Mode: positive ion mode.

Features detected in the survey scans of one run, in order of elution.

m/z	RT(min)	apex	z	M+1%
520.328	10.85	1.3e1	-	-
100.011	10.85	1.0e1	-	-
157.993	10.85	7.6e0	-	-
286.619	10.85	5.1e0	-	-
143.965	10.86	2.6e1	-	-
112.522	10.87	1.7e1	-	-
126.958	10.87	9.1e0	-	-
102.036	10.87	4.5e0	-	-
101.008	10.87	5.1e0	-	-
109.023	10.87	3.0e0	-	-
274.860	10.88	7.1e0	-	-
494.331	10.89	7.1e0	-	-
307.191	10.90	3.0e0	-	-
113.016	10.91	1.2e1	-	-
167.978	10.91	4.1e0	-	-
137.998	10.91	4.1e0	-	-
142.994	10.92	1.6e1	-	-
366.377	10.92	1.2e1	-	-
100.013	10.92	1.0e1	-	-
102.132	10.92	5.1e0	-	-
102.012	10.93	6.1e0	-	-
159.116	10.93	3.0e0	-	-
267.160	10.93	3.0e0	-	-
115.965	10.93	2.3e1	-	-
165.986	10.93	1.4e1	-	-
127.974	10.93	5.1e0	-	-
461.190	10.93	5.1e0	-	-
487.254	10.94	3.3e1	-	-
229.046	10.94	4.1e0	-	-
303.887	10.95	7.1e0	-	-
302.987	10.95	5.1e0	-	-
241.890	10.96	2.8e1	-	-
113.020	10.96	1.4e1	-	-
117.963	10.96	1.2e1	-	-
561.180	10.96	1.1e1	-	-
138.991	10.96	6.1e0	-	-
313.896	10.96	5.3e0	-	-
101.013	10.96	5.1e0	-	-
469.230	10.98	2.3e1	-	-
577.274	10.98	8.1e0	-	-
274.866	10.99	6.1e0	-	-
117.936	10.99	3.0e0	-	-
278.227	11.00	2.2e1	-	-
149.955	11.00	6.1e0	-	-
102.510	11.00	5.1e0	-	-
143.960	11.01	2.0e1	-	-
110.524	11.01	9.1e0	-	-
488.266	11.01	7.1e0	-	-
505.259	11.02	4.0e1	-	-
153.980	11.03	1.3e1	-	-
100.015	11.03	1.0e1	-	-
111.982	11.04	1.6e1	-	-
558.180	11.04	1.5e1	-	-
300.989	11.04	5.1e0	-	-
101.081	11.04	5.1e0	-	-
115.968	11.05	2.9e1	-	-
145.962	11.05	1.3e1	-	-
256.920	11.05	9.1e0	-	-
183.993	11.05	4.1e0	-	-
102.507	11.05	4.1e0	-	-
116.981	11.06	3.0e0	-	-
100.011	11.07	9.1e0	-	-
348.154	11.07	5.1e0	-	-
185.983	11.08	4.1e0	-	-
561.299	11.10	1.1e1	-	-
632.210	11.11	1.4e1	-	-
130.971	11.11	3.8e1	-	-
130.017	11.11	7.4e0	-	-
182.986	11.12	2.3e1	-	-
635.200	11.12	1.8e1	-	-
112.520	11.12	1.3e1	-	-
241.888	11.13	2.2e1	-	-
524.167	11.13	5.1e0	-	-
471.117	11.13	5.1e0	-	-
139.989	11.14	3.9e1	-	-
137.966	11.14	7.1e0	-	-
635.217	11.15	2.0e1	-	-
100.016	11.15	9.1e0	-	-
469.130	11.15	5.4e0	-	-
126.954	11.15	5.3e0	-	-
200.000	11.15	4.1e0	-	-
775.463	11.15	3.0e0	-	-
633.205	11.16	1.9e1	-	-
634.195	11.16	1.2e1	-	-
182.192	11.16	4.1e0	-	-
112.964	11.17	9.1e0	-	-
110.521	11.17	7.1e0	-	-
101.510	11.17	7.1e0	-	-
578.281	11.17	4.1e0	-	-
452.249	11.18	1.9e1	-	-
114.019	11.18	6.1e0	-	-
109.019	11.18	4.1e0	-	-
580.289	11.19	2.0e1	-	-
143.968	11.20	2.3e1	-	-
113.018	11.21	1.7e1	-	-
101.069	11.21	9.1e0	-	-
128.956	11.22	3.3e1	-	-
154.995	11.22	2.0e1	-	-
158.000	11.22	1.1e1	-	-
159.967	11.23	1.6e1	-	-
